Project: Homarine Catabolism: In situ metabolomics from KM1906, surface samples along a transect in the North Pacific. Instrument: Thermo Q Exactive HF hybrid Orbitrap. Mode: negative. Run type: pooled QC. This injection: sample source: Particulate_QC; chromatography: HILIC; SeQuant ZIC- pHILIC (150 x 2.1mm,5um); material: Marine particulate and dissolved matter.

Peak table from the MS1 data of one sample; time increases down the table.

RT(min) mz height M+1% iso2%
17.51 186.933 1.1e5 - -
17.51 138.030 9.8e4 - -
17.51 84.019 9.1e4 - -
17.51 67.029 9.0e4 - -
17.51 127.050 6.7e4 - -
17.53 122.035 4.2e5 - -
17.53 184.062 1.2e5 - -
17.53 262.953 8.1e4 - -
17.53 144.975 6.1e4 - -
17.53 187.097 5.6e4 - -
17.53 174.078 5.3e4 - -
17.54 406.902 1.3e5 - -
17.54 112.998 6.7e4 - -
17.56 413.879 7.6e4 - -
17.57 416.873 7.9e4 - -
17.57 141.937 5.4e4 - -
17.59 214.081 3.6e5 - -
17.59 186.078 2.3e5 - -
17.59 93.008 2.2e5 - -
17.59 474.843 2.0e5 - -
17.59 177.077 1.7e5 - -
17.59 173.082 1.6e5 - -
17.59 216.089 1.5e5 - -
17.59 187.062 1.5e5 - -
17.59 161.046 1.4e5 - -
17.59 201.078 1.4e5 - -
17.59 190.073 1.4e5 - -
17.59 162.992 1.3e5 - -
17.59 252.924 1.0e5 - -
17.59 179.057 9.7e4 - -
17.59 135.055 9.7e4 - -
17.59 191.057 9.4e4 - -
17.59 165.077 8.5e4 - -
17.59 188.057 7.5e4 - -
17.59 89.013 7.3e4 - -
17.59 151.050 7.2e4 - -
17.59 205.072 6.7e4 - -
17.59 146.024 6.5e4 - -
17.59 255.100 5.3e4 - -
17.61 130.040 3.1e5 - -
17.61 212.131 1.1e5 - -
17.61 114.935 8.7e4 - -
17.61 133.059 8.0e4 - -
17.61 234.913 7.4e4 - -
17.61 227.025 7.4e4 - -
17.61 227.058 7.1e4 - -
17.61 270.889 6.4e4 - -
17.61 112.936 6.3e4 - -
17.62 326.992 1.0e5 - -
17.62 271.925 9.7e4 - -
17.62 88.003 6.2e4 - -
17.64 330.892 2.0e5 - -
17.64 272.922 1.0e5 - -
17.64 231.015 7.2e4 - -
17.64 112.984 6.2e4 - -
17.64 192.023 5.7e4 - -
17.65 254.911 1.2e5 - -
17.65 311.169 1.0e5 - -
17.65 113.034 9.2e4 - -
17.65 442.825 7.5e4 - -
17.65 107.037 7.5e4 - -
17.65 227.201 5.8e4 - -
17.67 61.001 2.7e5 - -
17.67 456.821 1.5e5 - -
17.67 544.737 1.4e5 - -
17.67 424.787 1.1e5 - -
17.67 518.850 1.0e5 - -
17.67 143.070 8.1e4 - -
17.67 339.200 6.0e4 - -
17.68 478.790 2.9e5 - -
17.68 472.824 9.8e4 - -
17.68 108.039 9.2e4 - -
17.68 294.993 8.1e4 - -
17.68 206.163 6.7e4 - -
17.68 112.039 6.5e4 - -
17.70 194.927 2.4e5 - -
17.70 342.865 1.4e5 - -
17.70 498.820 7.5e4 - -
17.70 538.813 6.6e4 - -
17.71 174.937 3.9e5 - -
17.71 378.844 3.0e5 - -
17.71 61.017 2.8e5 - -
17.71 420.843 2.3e5 - -
17.71 271.865 2.0e5 - -
17.71 227.022 1.2e5 - -
17.71 212.236 9.9e4 - -
17.71 298.859 9.2e4 - -
17.71 588.701 7.3e4 - -
17.73 500.773 1.9e5 - -
17.73 522.755 1.8e5 - -
17.73 434.839 1.4e5 - -
17.73 253.914 1.3e5 - -
17.73 372.971 9.1e4 - -
17.73 276.848 6.9e4 - -
17.74 82.040 2.4e5 - -
17.74 129.029 7.5e4 - -
17.76 210.972 6.8e4 - -
17.78 400.825 1.2e5 - -
17.78 426.880 1.0e5 - -
17.78 227.025 9.7e4 - -
